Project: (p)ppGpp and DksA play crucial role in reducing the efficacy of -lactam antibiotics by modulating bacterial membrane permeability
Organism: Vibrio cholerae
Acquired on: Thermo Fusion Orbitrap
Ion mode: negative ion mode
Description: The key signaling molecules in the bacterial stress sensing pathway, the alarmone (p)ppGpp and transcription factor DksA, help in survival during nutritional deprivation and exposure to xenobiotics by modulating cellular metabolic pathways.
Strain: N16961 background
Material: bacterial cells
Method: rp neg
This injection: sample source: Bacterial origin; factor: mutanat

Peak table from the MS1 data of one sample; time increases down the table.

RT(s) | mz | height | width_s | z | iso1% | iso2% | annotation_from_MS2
115 | 199.981 | 5.3e4 | 11 | - | - | - |
116 | 197.808 | 4.5e4 | 34 | - | - | - |
122 | 235.926 | 5.3e5 | 177 | 1 | 4 | 2 |
122 | 178.978 | 1.3e5 | 177 | - | - | - |
123 | 158.978 | 4.4e4 | 73 | - | - | - |
125 | 246.017 | 1.6e5 | 9 | 1 | 10 | - | C8H9NO6P-
125 | 285.909 | 5.9e4 | 173 | - | - | - |
125 | 146.923 | 3.7e4 | 18 | - | - | - |
125 | 132.868 | 3.5e4 | 34 | - | - | - |
129 | 243.899 | 6.9e4 | 35 | - | - | - |
131 | 73.029 | 5.5e4 | 9 | - | - | - |
132 | 117.019 | 6.8e5 | 9 | 1 | 4 | - |
132 | 185.007 | 3.9e4 | 9 | - | - | - |
138 | 102.957 | 4.0e4 | 25 | - | - | - |
143 | 75.009 | 2.4e5 | 186 | - | - | - |
145 | 248.054 | 5.5e4 | 12 | 1 | 12 | - | C10H11NNaO5-
146 | 180.067 | 4.1e4 | 12 | 1 | 10 | - |
148 | 306.058 | 8.9e5 | 12 | 1 | 10 | 2 |
148 | 387.985 | 7.0e4 | 14 | 1 | 10 | - |
150 | 243.062 | 1.6e6 | 14 | 1 | 10 | 1 |
150 | 289.068 | 1.4e6 | 14 | 1 | 11 | 2 |
150 | 279.039 | 3.5e5 | 14 | 1 | 9 | 30 |
150 | 311.050 | 1.5e5 | 14 | 1 | 12 | - |
150 | 87.009 | 7.7e4 | 9 | - | - | - |
150 | 117.928 | 4.3e4 | 14 | - | - | - |
150 | 379.037 | 4.0e4 | 14 | 1 | 17 | - |
157 | 96.969 | 5.3e4 | 87 | - | - | - |
159 | 101.024 | 4.4e4 | 28 | - | - | - |
161 | 206.973 | 1.0e5 | 122 | - | - | - |
162 | 256.955 | 5.6e4 | 172 | - | - | - |
166 | 101.024 | 4.6e4 | 28 | - | - | - |
166 | 102.957 | 4.5e4 | 34 | - | - | - |
171 | 158.978 | 5.0e4 | 57 | - | - | - |
171 | 162.839 | 3.9e4 | 46 | - | - | - |
178 | 257.078 | 2.5e5 | 16 | 1 | 10 | - | C10H13N2O6-
182 | 93.008 | 4.7e4 | 69 | - | - | - |
185 | 611.145 | 1.2e5 | 14 | 1 | 22 | 6 |
189 | 205.840 | 5.0e4 | 80 | - | - | - |
191 | 102.957 | 4.6e4 | 11 | - | - | - |
198 | 102.957 | 4.1e4 | 9 | - | - | - |
201 | 87.009 | 8.5e4 | 126 | - | - | - |
201 | 158.978 | 5.5e4 | 39 | - | - | - |
201 | 162.839 | 4.8e4 | 41 | - | - | - |
203 | 117.928 | 3.6e4 | 7 | - | - | - |
205 | 145.051 | 6.5e4 | 9 | - | - | - |
205 | 111.020 | 6.4e4 | 101 | - | - | - |
208 | 119.947 | 4.0e4 | 163 | - | - | - |
214 | 282.085 | 4.1e5 | 7 | 1 | 10 | - | Guanosine, C10H13N5O5 [M-H]-
214 | 350.072 | 5.2e4 | 7 | - | - | - | C11H13N5NaO7-
214 | 345.080 | 4.3e4 | 7 | - | - | - |
215 | 678.096 | 6.0e4 | 35 | - | - | - |
217 | 273.073 | 6.9e4 | 7 | - | - | - |
217 | 227.067 | 3.7e4 | 7 | - | - | - |
219 | 102.957 | 4.9e4 | 18 | - | - | - |
221 | 129.976 | 1.3e5 | 147 | - | - | - |
221 | 248.961 | 4.5e4 | 103 | - | - | - |
223 | 378.098 | 5.0e4 | 9 | - | - | - |
224 | 160.842 | 5.3e4 | 7 | - | - | - |
226 | 145.051 | 5.4e5 | 7 | 1 | 7 | - |
226 | 525.128 | 7.2e4 | 14 | - | - | - |
226 | 213.038 | 6.9e4 | 7 | - | - | - | C7H10NaO6-
226 | 189.858 | 5.2e4 | 62 | - | - | - |
226 | 102.957 | 4.8e4 | 7 | - | - | - |
226 | 219.845 | 4.7e4 | 48 | - | - | - |
226 | 115.040 | 4.0e4 | 14 | - | - | - |
228 | 162.839 | 6.0e4 | 12 | - | - | - |
228 | 158.978 | 5.3e4 | 9 | - | - | - |
228 | 265.851 | 4.5e4 | 173 | - | - | - |
230 | 174.956 | 1.8e5 | 175 | - | - | - |
230 | 180.973 | 5.3e4 | 126 | - | - | - |
230 | 119.947 | 4.9e4 | 23 | - | - | - |
231 | 312.095 | 1.1e6 | 5 | - | - | - |
231 | 302.066 | 1.8e5 | 5 | - | - | - |
231 | 524.627 | 1.6e5 | 23 | 1 | 13 | - |
231 | 134.047 | 9.4e4 | 7 | - | - | - |
233 | 329.085 | 2.8e5 | 5 | - | - | - |
233 | 147.066 | 2.2e5 | 7 | - | - | - |
233 | 245.114 | 2.0e5 | 5 | - | - | - | Val-Glu, C10H18N2O5 [M-H]-
235 | 267.074 | 1.6e7 | 7 | 1 | 11 | 1 |
235 | 535.154 | 1.6e6 | 5 | 1 | 20 | - | C20H23N8O10-
235 | 330.069 | 9.1e5 | 9 | 1 | 11 | - | C10H12N5O8-
235 | 335.061 | 6.2e5 | 9 | - | - | - |
235 | 303.050 | 3.8e5 | 5 | 1 | 11 | 33 |
235 | 557.136 | 2.2e5 | 5 | - | - | - | C20H22N8NaO10-
235 | 268.071 | 2.0e5 | 5 | - | - | - |
235 | 352.051 | 9.8e4 | 9 | - | - | - |
235 | 135.031 | 6.8e4 | 7 | - | - | - |
235 | 325.032 | 6.7e4 | 9 | - | - | - |
235 | 313.079 | 6.4e4 | 5 | - | - | - |
237 | 282.085 | 7.3e6 | 7 | 1 | 11 | 1 |
237 | 550.165 | 1.1e6 | 7 | - | - | - |
237 | 328.090 | 5.7e5 | 7 | 1 | 12 | - | C11H14N5O7-
237 | 345.080 | 3.4e5 | 9 | 1 | 10 | - |
237 | 596.171 | 3.3e5 | 9 | - | - | - |
237 | 318.061 | 2.4e5 | 9 | - | - | - |
237 | 283.082 | 1.3e5 | 5 | - | - | - |
237 | 320.058 | 7.5e4 | 7 | - | - | - |
238 | 350.072 | 4.7e5 | 7 | 1 | 12 | - | C11H13N5NaO7-
238 | 427.007 | 7.5e4 | 7 | 1 | 11 | - |
238 | 367.062 | 6.3e4 | 7 | - | - | - |
238 | 418.059 | 5.5e4 | 7 | - | - | - |
238 | 340.043 | 4.2e4 | 7 | - | - | - |
238 | 259.046 | 3.9e4 | 7 | - | - | - |
238 | 150.042 | 3.8e4 | 7 | - | - | - |
242 | 438.584 | 9.3e4 | 18 | 2 | 36 | - |
242 | 131.035 | 4.0e4 | 7 | - | - | - |
244 | 190.928 | 9.2e4 | 298 | - | - | - |
244 | 80.975 | 7.8e4 | 140 | - | - | - |
244 | 225.897 | 3.7e4 | 94 | - | - | - |
246 | 285.909 | 4.2e4 | 128 | - | - | - |
247 | 251.079 | 5.5e5 | 5 | 1 | 11 | - |
247 | 266.090 | 2.4e5 | 5 | - | - | - | C10H12N5O4-
247 | 319.066 | 5.5e4 | 9 | - | - | - | C11H12N4NaO6-
247 | 219.845 | 4.7e4 | 105 | - | - | - |
247 | 188.093 | 4.5e4 | 7 | - | - | - |
247 | 265.851 | 4.4e4 | 28 | - | - | - |
249 | 303.084 | 1.1e5 | 5 | - | - | - | C11H15N2O8-
249 | 257.078 | 1.1e5 | 5 | - | - | - |
249 | 374.087 | 4.0e4 | 11 | - | - | - |
251 | 320.074 | 3.9e4 | 7 | - | - | - |
253 | 560.145 | 5.4e4 | 11 | 2 | 37 | - |
254 | 588.656 | 1.3e5 | 9 | 2 | 48 | - |
256 | 244.083 | 1.2e5 | 5 | - | - | - | C10H14NO6-
256 | 162.839 | 5.4e4 | 97 | - | - | - |
256 | 115.921 | 4.5e4 | 69 | - | - | - |
258 | 257.819 | 7.0e4 | 27 | - | - | - |
258 | 214.880 | 3.6e4 | 28 | - | - | - |
260 | 595.664 | 2.4e6 | 9 | 2 | 50 | - |
260 | 261.055 | 2.2e5 | 7 | 1 | 9 | - | C9H13N2O5S-
260 | 606.655 | 2.2e5 | 9 | 2 | 47 | - |
260 | 622.119 | 1.9e5 | 7 | 2 | 52 | - |
260 | 283.069 | 8.8e4 | 7 | - | - | - |
260 | 255.822 | 6.7e4 | 64 | - | - | - |
260 | 617.646 | 6.0e4 | 9 | 2 | 50 | - |
260 | 806.343 | 5.4e4 | 7 | 1 | 39 | - |
260 | 283.037 | 3.8e4 | 7 | - | - | - |
261 | 187.861 | 8.1e4 | 62 | - | - | - |
261 | 189.858 | 5.7e4 | 28 | - | - | - |
261 | 160.842 | 5.6e4 | 99 | - | - | - |
261 | 96.960 | 4.5e4 | 18 | - | - | - |
263 | 274.093 | 2.7e6 | 7 | 1 | 12 | 1 | C11H16NO7-
263 | 342.081 | 2.1e5 | 5 | - | - | - | C12H17NNaO9-
263 | 337.089 | 1.8e5 | 5 | - | - | - | C11H17N2O10-
263 | 410.068 | 4.8e4 | 5 | - | - | - |
263 | 359.071 | 4.6e4 | 5 | - | - | - |
263 | 310.070 | 4.4e4 | 5 | - | - | - |
265 | 735.306 | 4.1e4 | 7 | - | - | - |
267 | 165.032 | 6.9e4 | 7 | - | - | - | C5H10O4P-
269 | 303.084 | 1.6e5 | 7 | - | - | - | C11H15N2O8-
269 | 584.174 | 3.6e4 | 14 | 2 | 56 | - |
274 | 287.089 | 6.4e4 | 7 | - | - | - |
274 | 382.551 | 4.9e4 | 21 | 2 | 26 | - |
276 | 806.343 | 2.2e5 | 7 | 1 | 36 | - |
276 | 296.100 | 6.1e4 | 7 | - | - | - |
277 | 115.921 | 5.0e4 | 25 | - | - | - |
277 | 101.024 | 4.4e4 | 117 | - | - | - |
281 | 523.168 | 5.5e4 | 7 | 1 | 30 | - | C22H27N4O11-
286 | 259.130 | 1.4e5 | 7 | 1 | 11 | - |
288 | 535.085 | 3.7e4 | 12 | 2 | 37 | - |
293 | 357.089 | 4.9e4 | 5 | - | - | - |
293 | 191.946 | 4.1e4 | 57 | - | - | - |
295 | 218.103 | 3.6e5 | 5 | - | - | - |
295 | 231.135 | 6.3e4 | 7 | - | - | - |
297 | 185.045 | 4.9e5 | 5 | - | - | - | C8H9O5-
297 | 141.056 | 3.4e5 | 7 | - | - | - |
297 | 97.066 | 2.3e5 | 7 | - | - | - |
297 | 207.028 | 1.4e5 | 5 | - | - | - |
307 | 324.095 | 1.1e6 | 5 | 1 | 13 | - | C12H14N5O6-
307 | 392.083 | 1.5e5 | 5 | - | - | - | C13H15N5NaO8-
307 | 387.091 | 8.3e4 | 5 | - | - | - |
307 | 176.039 | 5.4e4 | 7 | - | - | - |
307 | 370.101 | 5.3e4 | 5 | - | - | - | C13H16N5O8-
307 | 360.072 | 5.3e4 | 5 | - | - | - |
309 | 717.295 | 7.8e4 | 7 | 1 | 38 | - |
309 | 229.156 | 3.6e4 | 5 | - | - | - |
311 | 309.084 | 4.6e5 | 5 | 1 | 13 | - | C12H13N4O6-
311 | 149.028 | 1.3e5 | 7 | - | - | - |
311 | 377.072 | 4.0e4 | 5 | - | - | - | C13H14N4NaO8-
315 | 93.008 | 5.4e4 | 133 | - | - | - |
316 | 728.229 | 1.5e5 | 7 | 1 | 31 | 6 | C30H34N9O13-
320 | 111.020 | 6.4e4 | 53 | - | - | - |
320 | 145.051 | 5.2e4 | 19 | - | - | - |
320 | 101.024 | 4.2e4 | 229 | - | - | - |
322 | 87.009 | 8.2e4 | 87 | - | - | - |
323 | 206.973 | 6.5e4 | 96 | - | - | - |
325 | 271.070 | 4.2e4 | 5 | - | - | - |
327 | 229.156 | 3.7e4 | 7 | 1 | 9 | - |
332 | 726.213 | 6.8e4 | 7 | 1 | 31 | - |
332 | 119.947 | 6.3e4 | 103 | - | - | - |
334 | 547.064 | 1.3e5 | 7 | 2 | 37 | - |
336 | 227.020 | 3.8e5 | 7 | 1 | 9 | 22 |
336 | 183.030 | 6.9e4 | 7 | - | - | - |
338 | 128.017 | 6.0e4 | 12 | - | - | - |
338 | 249.002 | 4.6e4 | 7 | - | - | - |
338 | 342.088 | 3.7e4 | 5 | - | - | - |
341 | 111.020 | 6.5e4 | 25 | - | - | - |
352 | 340.126 | 1.4e5 | 7 | - | - | - | C13H18N5O6-
354 | 357.117 | 4.3e4 | 7 | - | - | - |
357 | 137.024 | 4.7e4 | 7 | - | - | - | C7H5O3-
359 | 221.947 | 7.7e4 | 262 | - | - | - |
